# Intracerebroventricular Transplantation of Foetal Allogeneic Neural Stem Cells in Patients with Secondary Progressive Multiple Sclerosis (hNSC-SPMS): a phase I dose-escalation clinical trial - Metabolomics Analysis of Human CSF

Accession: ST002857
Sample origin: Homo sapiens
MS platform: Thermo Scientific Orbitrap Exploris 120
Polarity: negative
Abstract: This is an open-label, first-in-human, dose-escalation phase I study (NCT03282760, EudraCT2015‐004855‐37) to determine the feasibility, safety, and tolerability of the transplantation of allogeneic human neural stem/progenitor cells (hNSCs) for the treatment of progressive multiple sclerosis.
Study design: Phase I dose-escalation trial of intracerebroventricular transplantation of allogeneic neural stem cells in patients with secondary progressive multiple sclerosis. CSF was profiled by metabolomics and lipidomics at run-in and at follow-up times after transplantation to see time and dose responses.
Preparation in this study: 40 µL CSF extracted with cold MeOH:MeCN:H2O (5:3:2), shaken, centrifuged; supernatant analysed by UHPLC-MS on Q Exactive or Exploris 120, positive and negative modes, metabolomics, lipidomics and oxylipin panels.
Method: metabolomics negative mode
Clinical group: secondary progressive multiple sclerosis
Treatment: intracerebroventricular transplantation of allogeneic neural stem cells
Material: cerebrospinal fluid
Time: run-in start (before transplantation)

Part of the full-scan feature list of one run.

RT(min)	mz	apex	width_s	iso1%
2.93	653.1436	2.1e5	2	-
2.93	933.1294	2.0e5	6	61
2.93	761.5810	1.3e5	4	-
2.93	665.1019	1.2e5	3	-
2.93	580.3635	1.2e5	6	-
2.93	747.5656	1.1e5	4	-
2.93	312.0993	9.7e4	2	-
2.93	840.4489	8.0e4	5	-
2.94	838.1610	2.0e5	2	-
2.94	797.1657	1.1e5	4	64
2.94	686.1159	6.3e5	3	-
2.94	687.1126	5.1e5	3	45
2.94	828.5758	1.4e5	2	-
2.94	655.1226	1.4e5	2	-
2.94	597.0996	1.3e5	6	-
2.94	640.1284	1.2e5	3	-
2.94	593.8735	1.0e5	6	-
2.94	523.0619	8.9e4	3	-
2.94	417.3221	8.0e4	4	-
2.94	896.0993	7.7e4	2	-
2.94	115.0037	7.5e4	5	-
2.94	375.0246	7.2e4	2	-
2.94	886.1111	6.8e4	1	-
2.95	686.1698	1.0e6	4	36
2.95	857.0929	5.8e5	2	-
2.95	858.0935	5.6e5	2	82
2.95	731.0668	4.5e5	2	49
2.95	821.1167	3.0e5	3	73
2.95	817.5796	2.6e5	3	-
2.95	598.1164	2.4e5	3	-
2.95	449.2944	1.8e5	8	-
2.95	727.1787	1.5e5	4	-
2.95	631.0783	1.5e5	1	-
2.95	811.5322	1.4e5	3	-
2.95	654.1437	1.3e5	4	-
2.95	725.1051	1.1e5	3	-
2.95	248.5816	1.1e5	4	-
2.95	284.2676	1.0e5	2	-
2.95	581.1045	1.0e5	3	-
2.95	884.1119	9.7e4	1	-
